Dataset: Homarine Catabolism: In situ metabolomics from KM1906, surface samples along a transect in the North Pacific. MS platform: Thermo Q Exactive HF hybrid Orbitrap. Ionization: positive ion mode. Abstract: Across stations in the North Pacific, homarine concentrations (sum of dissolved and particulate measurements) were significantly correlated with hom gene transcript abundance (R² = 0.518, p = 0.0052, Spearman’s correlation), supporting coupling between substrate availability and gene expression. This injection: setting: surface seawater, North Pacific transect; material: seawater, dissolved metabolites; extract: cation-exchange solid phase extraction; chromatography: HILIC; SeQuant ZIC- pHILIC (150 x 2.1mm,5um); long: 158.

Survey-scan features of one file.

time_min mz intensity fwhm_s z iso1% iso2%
19.06 318.900 2.0e4 33 - - -
19.06 105.070 1.7e4 52 - - -
19.06 480.860 1.6e4 11 - - -
19.06 311.945 1.5e4 36 - - -
19.07 552.872 1.9e4 80 - - -
19.07 157.123 1.8e4 54 - - -
19.07 447.348 1.5e4 31 - - -
19.07 70.041 1.4e4 17 - - -
19.07 81.071 1.4e4 32 - - -
19.09 178.123 1.5e4 97 - - -
19.11 136.076 1.7e4 11 - - -
19.12 125.108 1.5e4 9 - - -
19.14 214.906 1.7e4 50 - - -
19.14 213.279 1.6e4 26 - - -
19.14 280.163 1.6e4 14 - - -
19.15 476.891 1.6e4 12 - - -
19.15 165.091 1.5e4 11 - - -
19.17 77.039 3.9e4 10 - - -
19.18 274.937 2.2e4 7 - - -
19.21 124.041 2.5e4 16 - - -
19.23 129.091 1.9e4 66 - - -
19.23 180.940 1.6e4 9 - - -
19.23 362.929 1.5e4 22 - - -
19.23 356.280 1.4e4 41 - - -
19.24 420.332 2.1e4 51 - - -
19.26 73.077 2.4e4 37 - - -
19.26 173.081 1.5e4 31 - - -
19.29 304.176 1.6e4 10 - - -
19.32 166.050 1.7e4 28 - - -
19.34 130.958 1.6e4 8 - - -
19.35 77.039 4.4e4 14 - - -
19.37 381.881 1.4e4 29 - - -
19.40 302.882 1.6e4 28 - - -
19.40 86.097 1.5e4 36 - - -
19.42 122.060 1.7e4 27 - - -
19.42 412.889 1.7e4 28 - - -
19.42 197.154 1.5e4 16 - - -
19.43 404.859 2.0e4 52 - - -
19.43 61.049 1.8e4 136 - - -
19.45 398.914 1.8e4 40 - - -
19.45 214.906 1.7e4 20 - - -
19.45 318.901 1.5e4 11 - - -
19.45 323.911 1.4e4 11 - - -
19.46 119.063 1.7e4 16 - - -
19.46 340.268 1.5e4 16 - - -
19.46 212.212 1.4e4 19 - - -
19.46 125.108 1.4e4 13 - - -
19.48 206.140 1.8e4 36 - - -
19.48 170.118 1.7e4 26 - - -
19.49 362.929 1.6e4 28 - - -
19.51 215.164 1.7e4 20 - - -
19.51 136.076 1.6e4 36 - - -
19.54 198.950 1.4e4 20 - - -
19.57 180.940 1.7e4 19 - - -
19.57 138.092 1.5e4 14 - - -
19.57 139.050 1.4e4 5 - - -
19.59 421.874 1.4e4 10 - - -
19.60 379.902 1.7e4 29 - - -
19.60 280.163 1.4e4 16 - - -
19.62 210.930 1.6e4 9 - - -
19.62 300.929 1.6e4 23 - - -
19.62 182.027 1.6e4 14 - - -
19.63 252.145 1.5e4 31 - - -
19.63 157.123 1.4e4 8 - - -
19.67 227.276 1.7e4 66 - - -
19.67 340.268 1.5e4 17 - - -
19.70 274.937 2.3e4 34 - - -
19.70 123.081 1.5e4 62 - - -
19.73 398.914 2.7e4 23 - - -
19.73 506.853 1.6e4 77 - - -
19.74 340.866 1.5e4 20 - - -
19.74 153.128 1.5e4 42 - - -
19.76 124.041 2.2e4 53 - - -
19.76 424.264 1.7e4 35 - - -
19.76 358.919 1.5e4 8 - - -
19.77 620.783 1.6e4 11 - - -
19.79 261.121 2.0e4 71 - - -
19.79 380.900 1.9e4 39 - - -
19.79 276.921 1.4e4 18 - - -
19.81 207.018 1.9e4 127 - - -
19.81 170.118 1.5e4 15 - - -
19.81 195.122 1.4e4 11 - - -
19.82 73.077 1.9e4 23 - - -
19.82 120.081 1.9e4 12 - - -
19.82 108.045 1.5e4 14 - - -
19.84 96.056 6.4e4 17 - - -
19.84 120.056 5.8e4 11 - - -
19.84 85.052 5.4e4 15 - - -
19.84 69.046 3.8e4 8 - - -
19.84 123.056 3.4e4 22 - - -
19.84 97.051 2.8e4 16 - - -
19.84 229.200 2.4e4 11 - - -
19.84 227.278 2.1e4 26 - - -
19.84 144.081 1.9e4 21 - - -
19.84 86.097 1.9e4 14 - - -
19.84 151.097 1.8e4 75 - - -
19.84 234.116 1.7e4 44 - - -
19.84 233.122 1.7e4 23 - - -
19.84 104.108 1.5e4 32 - - -
19.84 399.028 1.4e4 7 - - -
19.85 70.041 2.8e4 12 - - -
19.85 373.947 1.9e4 17 - - -
19.85 106.066 1.9e4 14 - - -
19.85 475.894 1.8e4 48 - - -
19.85 303.904 1.6e4 22 - - -
19.85 134.097 1.5e4 6 - - -
19.85 423.870 1.5e4 10 - - -
19.85 392.961 1.5e4 60 - - -
19.85 121.051 1.5e4 7 - - -
19.85 119.086 1.4e4 48 - - -
19.87 124.040 2.3e4 14 - - -
19.87 120.072 1.6e4 13 - - -
19.87 237.076 1.6e4 20 - - -
19.87 91.030 1.5e4 16 - - -
19.87 280.911 1.4e4 53 - - -
19.87 135.117 1.4e4 11 - - -
19.88 213.078 2.0e4 27 - - -
19.88 128.093 1.9e4 23 - - -
19.88 105.070 1.8e4 72 - - -
19.88 182.027 1.7e4 42 - - -
19.88 322.868 1.6e4 56 - - -
19.88 138.092 1.4e4 20 - - -
19.90 170.154 1.8e4 122 - - -
19.90 232.114 1.7e4 13 - - -
19.91 71.050 2.2e4 87 - - -
19.91 101.035 2.1e4 51 - - -
19.91 473.898 1.8e4 97 - - -
19.91 143.011 1.6e4 58 - - -
19.91 128.082 1.5e4 20 - - -
19.93 228.105 2.0e4 122 - - -
19.93 101.080 1.7e4 56 - - -
19.93 216.160 1.4e4 28 - - -
19.94 150.092 1.6e4 32 - - -
19.94 81.071 1.5e4 10 - - -
19.96 60.058 1.8e4 7 - - -
19.96 122.060 1.8e4 43 - - -
19.96 362.929 1.5e4 6 - - -
19.96 302.882 1.4e4 13 - - -
19.98 77.039 6.6e4 57 - - -
19.98 214.984 2.2e4 91 - - -
19.98 188.948 1.6e4 50 - - -
19.98 84.045 1.6e4 51 - - -
19.99 135.067 2.1e4 60 - - -
19.99 336.326 1.8e4 13 - - -
19.99 76.059 1.5e4 7 - - -
19.99 274.960 1.4e4 7 - - -
19.99 246.923 1.4e4 9 - - -
20.01 179.011 1.9e4 42 - - -
20.02 215.164 1.5e4 11 - - -
20.02 154.087 1.4e4 7 - - -
20.04 211.062 2.0e4 56 - - -
20.05 143.155 2.1e4 35 - - -
20.05 157.086 1.9e4 56 - - -
20.05 141.139 1.7e4 29 - - -
20.05 165.091 1.4e4 23 - - -
20.07 200.968 2.3e4 108 - - -
20.07 274.274 1.8e4 24 - - -
20.07 127.087 1.7e4 80 - - -
20.07 404.859 1.7e4 68 - - -
20.07 217.098 1.5e4 6 - - -
20.07 249.185 1.4e4 16 - - -
20.08 318.939 4.2e4 102 - - -
20.08 214.906 1.9e4 111 - - -
20.08 362.929 1.8e4 41 - - -
20.08 416.374 1.8e4 59 - - -
20.08 166.065 1.7e4 25 - - -
20.08 166.050 1.6e4 32 - - -
20.08 262.901 1.5e4 10 - - -
20.08 374.856 1.4e4 17 - - -
20.10 423.870 1.7e4 8 - - -
20.10 399.028 1.5e4 8 - - -
20.10 195.122 1.5e4 13 - - -
20.10 126.092 1.4e4 8 - - -
20.11 157.123 1.6e4 24 - - -
20.13 120.024 1.7e4 17 - - -
20.13 198.944 1.5e4 43 - - -
20.13 125.091 1.5e4 17 - - -
20.13 178.036 1.4e4 13 - - -
20.15 229.199 1.6e4 27 - - -
20.15 180.982 1.6e4 5 - - -
20.15 117.066 1.5e4 19 - - -
20.15 375.888 1.5e4 20 - - -
20.15 133.101 1.4e4 4 - - -
20.16 302.882 1.8e4 50 - - -
20.16 232.114 1.6e4 7 - - -
20.16 453.881 1.4e4 9 - - -
20.19 124.051 3.0e4 61 - - -
20.19 139.988 2.7e4 102 - - -
20.19 227.276 1.8e4 20 - - -
20.19 312.041 1.8e4 13 - - -
20.21 100.051 1.8e4 88 - - -
20.22 215.164 2.0e4 34 - - -
20.22 390.965 1.9e4 10 - - -
20.22 60.058 1.6e4 13 - - -
20.22 237.076 1.4e4 9 - - -
20.24 252.929 1.7e4 8 - - -
20.24 84.058 1.5e4 13 - - -
20.27 211.062 1.8e4 19 - - -
20.29 195.088 1.5e4 20 - - -
20.29 119.063 1.4e4 7 - - -
